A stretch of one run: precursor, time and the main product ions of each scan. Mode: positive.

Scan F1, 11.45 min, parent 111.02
78.9994 (4), 88.0047 (100), 97.0099 (39)

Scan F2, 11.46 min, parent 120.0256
78.9313 (36), 79.0219 (53), 79.0296 (100), 80.0375 (4), 92.0578 (5), 93.0450 (82), 96.9418 (5), 105.0703 (26), 116.9720 (7)

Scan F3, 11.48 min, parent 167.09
109.0763 (5), 111.0918 (2), 125.0822 (100), 149.0233 (2), 150.1026 (11), 167.0926 (20)

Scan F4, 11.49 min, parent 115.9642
75.0265 (19), 75.9458 (3), 83.0565 (5), 85.0767 (6), 88.0623 (3), 88.0759 (4), 92.9485 (83), 93.0371 (14), 98.0686 (4), 115.9642 (100)

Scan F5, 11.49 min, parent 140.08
98.0716 (33), 98.9616 (10), 99.0556 (8), 116.9720 (100), 122.0713 (15), 123.0551 (3), 123.0918 (2), 140.0816 (22)

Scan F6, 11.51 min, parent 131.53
78.9993 (7), 85.0764 (5), 88.0047 (100), 97.0099 (32), 98.0477 (2), 115.9641 (23), 116.9721 (6), 121.9663 (6)

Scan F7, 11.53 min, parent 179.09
95.0608 (16), 110.0717 (2), 120.0558 (3), 137.0821 (100), 161.0824 (3), 179.0926 (19)

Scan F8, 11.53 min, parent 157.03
79.0218 (85), 83.0860 (3), 92.9487 (8), 93.0706 (2), 97.0652 (4), 97.1015 (3), 111.0680 (3), 111.0749 (14), 111.0814 (3), 113.9641 (9), 115.9643 (100), 116.9723 (3), 133.9743 (23), 139.1115 (8)

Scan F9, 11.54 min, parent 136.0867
76.9333 (2), 83.0608 (2), 85.0762 (1), 91.0548 (2), 95.0609 (33), 96.0687 (15), 107.0609 (3), 108.0891 (2), 109.0764 (21), 111.0920 (2), 117.9598 (5), 119.0610 (5), 136.0869 (100)

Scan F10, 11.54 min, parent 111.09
78.9993 (3), 88.0047 (64), 97.0099 (29), 111.0919 (100)

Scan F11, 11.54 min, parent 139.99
98.0716 (31), 98.9616 (12), 99.0557 (9), 116.9721 (100), 122.0713 (17), 123.0557 (3), 123.0919 (2), 126.9677 (2), 139.9876 (3)

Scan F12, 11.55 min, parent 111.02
78.9993 (3), 88.0047 (100), 94.0654 (3), 97.0099 (47)

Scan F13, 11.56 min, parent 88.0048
88.0047 (19), 88.0219 (15), 88.0401 (4), 88.0479 (3), 88.0762 (100), 88.0953 (49), 88.1126 (20)

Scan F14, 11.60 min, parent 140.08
97.0764 (2), 98.0717 (35), 98.9617 (12), 99.0557 (12), 116.9721 (100), 122.0714 (20), 123.0557 (3), 123.0916 (2), 140.0817 (25)

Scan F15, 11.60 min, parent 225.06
105.0340 (2), 115.9645 (15), 116.9724 (13), 133.9746 (9), 137.0822 (3), 140.9955 (9), 141.9707 (2), 143.0109 (15), 159.0062 (42), 159.9812 (22), 160.0139 (8), 161.0219 (41), 171.0173 (17), 172.9854 (10), 173.9933 (100), 175.0011 (28), 175.0368 (8), 179.0926 (3), 182.0219 (17), 183.0301 (49), 184.0378 (52), 185.0323 (2)

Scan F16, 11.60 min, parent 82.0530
81.0452 (28), 82.0207 (5), 82.0485 (30), 82.0531 (100), 82.0655 (33)

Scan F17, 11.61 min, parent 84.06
83.0611 (1), 84.0450 (35), 84.0562 (100), 84.0639 (30), 84.0812 (5)

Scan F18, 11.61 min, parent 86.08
85.0766 (22), 86.0373 (11), 86.0435 (51), 86.0605 (44), 86.0735 (13), 86.0798 (76), 86.0844 (100)

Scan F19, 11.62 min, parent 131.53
78.9993 (5), 85.0764 (5), 88.0047 (100), 97.0098 (32), 115.9641 (18), 116.9724 (5), 121.9662 (5)

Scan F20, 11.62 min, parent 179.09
95.0608 (16), 120.0557 (3), 137.0821 (100), 161.0825 (3), 179.0926 (19)

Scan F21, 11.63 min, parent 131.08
78.9994 (6), 85.0765 (6), 88.0047 (100), 89.9406 (4), 97.0099 (32), 98.0478 (3), 107.9509 (2), 115.9642 (22), 116.9721 (6), 120.9649 (2)

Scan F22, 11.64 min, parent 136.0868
76.9336 (2), 82.0653 (2), 83.0608 (3), 85.0765 (3), 94.0485 (2), 95.0608 (27), 96.0685 (18), 99.8520 (1), 107.0608 (2), 108.0553 (1), 108.0889 (2), 109.0764 (21), 111.0919 (2), 117.9598 (5), 119.0605 (7), 136.0869 (100)

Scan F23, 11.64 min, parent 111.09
78.9994 (3), 88.0047 (62), 96.0560 (1), 97.0099 (27), 111.0919 (100)

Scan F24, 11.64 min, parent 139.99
98.0717 (34), 98.9617 (12), 99.0557 (9), 116.9721 (100), 122.0714 (17), 123.0552 (3), 123.0921 (2), 139.9879 (3)

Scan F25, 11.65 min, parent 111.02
78.9992 (3), 88.0047 (100), 97.0099 (41)

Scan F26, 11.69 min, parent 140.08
98.0716 (32), 98.9617 (10), 99.0557 (8), 116.9721 (100), 122.0714 (15), 123.0554 (3), 123.0915 (3), 140.0817 (21)

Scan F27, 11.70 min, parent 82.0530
81.0452 (33), 82.0485 (39), 82.0530 (100), 82.0656 (35)

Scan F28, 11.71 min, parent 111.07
78.9995 (4), 88.0047 (100), 97.0099 (42)

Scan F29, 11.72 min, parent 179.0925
95.0608 (16), 110.0716 (2), 120.0556 (3), 137.0821 (100), 161.0819 (3), 179.0926 (17)

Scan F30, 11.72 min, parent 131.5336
78.9994 (5), 85.0764 (4), 88.0047 (100), 97.0099 (31), 115.9642 (22), 116.9722 (6), 121.9661 (3)

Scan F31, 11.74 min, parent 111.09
78.9993 (2), 88.0047 (75), 97.0099 (31), 111.0919 (100)

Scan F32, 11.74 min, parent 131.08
78.9994 (6), 85.0767 (8), 88.0047 (100), 89.9405 (4), 97.0099 (31), 98.0481 (4), 107.9505 (4), 115.9642 (23), 116.9719 (6), 120.9649 (3)

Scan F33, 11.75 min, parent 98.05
81.0452 (49), 87.0045 (4), 98.0478 (100)

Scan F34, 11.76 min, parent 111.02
78.9992 (3), 88.0047 (100), 94.0656 (2), 97.0099 (42), 106.0152 (3)

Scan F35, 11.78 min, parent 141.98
81.0453 (4), 83.0244 (2), 83.0608 (3), 99.0556 (4), 100.0509 (74), 100.0875 (10), 100.9572 (11), 101.0711 (4), 109.0401 (5), 113.9639 (11), 118.9675 (100), 125.1073 (4), 141.9836 (3)

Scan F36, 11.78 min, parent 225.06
105.0337 (3), 115.9645 (20), 116.9722 (13), 133.9745 (8), 136.0866 (4), 137.0821 (3), 140.9955 (12), 143.0111 (19), 157.0270 (4), 159.0061 (44), 159.9811 (24), 160.0138 (10), 161.0218 (51), 171.0178 (16), 172.9856 (11), 173.9933 (100), 175.0012 (30), 175.0377 (8), 179.0920 (8), 182.0223 (23), 183.0299 (53), 184.0378 (61)

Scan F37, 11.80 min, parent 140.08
98.0716 (31), 98.9617 (11), 99.0557 (8), 116.9721 (100), 122.0714 (17), 123.0554 (3), 123.0917 (2), 126.9673 (2), 140.0817 (20)

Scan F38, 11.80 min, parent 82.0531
81.0452 (29), 82.0211 (5), 82.0485 (33), 82.0531 (100), 82.0656 (26)

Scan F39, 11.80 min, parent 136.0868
76.9337 (2), 83.0614 (1), 88.9468 (1), 95.0608 (32), 96.0686 (19), 107.0606 (2), 108.0558 (2), 108.0897 (2), 109.0762 (28), 117.9599 (2), 119.0603 (3), 131.8306 (2), 136.0869 (100)

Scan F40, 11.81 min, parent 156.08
98.0479 (10), 110.0715 (100), 111.0920 (4), 114.0664 (4), 139.0740 (11), 156.0769 (3)

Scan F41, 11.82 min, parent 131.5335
78.9993 (6), 85.0765 (3), 88.0047 (100), 97.0099 (34), 100.0145 (3), 115.9643 (23), 116.9722 (4), 121.9664 (3)

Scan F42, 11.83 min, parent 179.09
95.0608 (18), 110.0716 (2), 120.0558 (4), 134.9561 (2), 137.0821 (100), 161.0822 (3), 179.0926 (17)

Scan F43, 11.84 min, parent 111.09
78.9995 (1), 88.0047 (35), 94.0656 (1), 97.0098 (14), 111.0919 (100)

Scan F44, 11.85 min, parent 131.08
78.9992 (7), 85.0765 (22), 88.0047 (100), 89.9404 (18), 97.0099 (36), 107.9507 (8), 115.9642 (22), 116.9721 (7), 120.9649 (6), 121.9663 (9)

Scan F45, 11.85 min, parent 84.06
84.0449 (100), 84.0562 (32), 84.0643 (34), 84.0813 (8)

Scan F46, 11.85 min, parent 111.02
78.9994 (4), 88.0047 (100), 97.0099 (35)

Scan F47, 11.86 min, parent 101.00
77.9799 (8), 89.0025 (100), 90.0012 (10), 98.0076 (61)

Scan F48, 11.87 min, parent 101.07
80.9962 (1), 83.0497 (3), 84.0893 (1), 89.0024 (13), 90.0011 (3), 98.0077 (8), 99.0065 (1), 101.0713 (100)

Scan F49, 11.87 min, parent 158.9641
76.9285 (10), 76.9335 (11), 88.9689 (12), 89.9402 (6), 90.9481 (10), 90.9770 (67), 94.9437 (3), 105.9352 (3), 107.9508 (16), 112.9667 (6), 113.9637 (5), 114.0667 (10), 117.9355 (5), 117.9598 (69), 125.9614 (9), 128.9508 (100), 130.9664 (9), 135.9453 (54), 135.9702 (15), 146.9611 (27), 148.9768 (12), 153.9557 (15)

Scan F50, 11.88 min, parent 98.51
77.9993 (17), 87.0045 (100), 90.9480 (7), 96.0098 (8)

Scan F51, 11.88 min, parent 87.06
77.9995 (27), 85.0073 (100)

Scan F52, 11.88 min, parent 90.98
76.9334 (3), 78.9994 (4), 84.9462 (9), 86.9416 (4), 88.0047 (100), 89.0023 (45)

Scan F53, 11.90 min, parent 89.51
75.4966 (3), 77.9993 (25), 87.0045 (100), 87.5060 (3)

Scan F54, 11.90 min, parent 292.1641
84.9606 (4), 110.0713 (4), 124.8368 (4), 184.8854 (8), 201.8873 (7), 202.8989 (15), 206.8684 (7), 208.8829 (4), 210.8643 (6), 219.8971 (5), 224.8787 (4), 224.9218 (4), 228.8753 (100), 243.8705 (4), 246.8844 (56), 250.8993 (4), 252.8718 (4), 268.8707 (19), 272.1185 (4), 286.8817 (15)

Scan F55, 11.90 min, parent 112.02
79.9973 (4), 85.0767 (4), 88.0047 (6), 88.9529 (2), 89.0024 (100), 95.0609 (3), 97.0100 (2), 98.0076 (38)

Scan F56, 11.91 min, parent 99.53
78.9994 (5), 86.0041 (5), 88.0047 (100), 97.0099 (39)

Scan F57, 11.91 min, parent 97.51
76.9982 (3), 77.0017 (13), 86.0071 (100), 88.0051 (3), 88.9526 (4), 90.9481 (9), 95.0118 (3)

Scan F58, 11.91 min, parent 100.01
76.9336 (2), 76.9989 (11), 78.9995 (6), 79.9971 (6), 83.0860 (7), 84.9462 (7), 86.0041 (17), 88.0048 (100), 89.0024 (69), 95.0096 (5), 97.0099 (38), 98.0076 (22)

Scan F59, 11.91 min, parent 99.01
77.9995 (19), 78.9995 (4), 87.0045 (100), 88.0047 (96), 90.9482 (4), 96.0099 (5), 97.0099 (43)

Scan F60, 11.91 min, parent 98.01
77.9993 (14), 86.0069 (2), 87.0045 (100), 90.9478 (6), 96.0096 (4)

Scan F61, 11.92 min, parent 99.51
78.9994 (6), 84.9463 (3), 86.0042 (3), 88.0047 (100), 97.0099 (35)

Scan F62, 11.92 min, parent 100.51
76.9334 (2), 76.9988 (4), 79.9971 (5), 86.0041 (7), 89.0024 (100), 98.0076 (29)

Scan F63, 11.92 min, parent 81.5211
78.9311 (2), 79.0184 (100), 79.0547 (10)

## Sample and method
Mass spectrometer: Q Exactive
Sample: run type: standard; method: Q Exactive; material: mixture of 137 standard compounds; dose: 10 uM
Data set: 137 Standarts QE No Background
Repository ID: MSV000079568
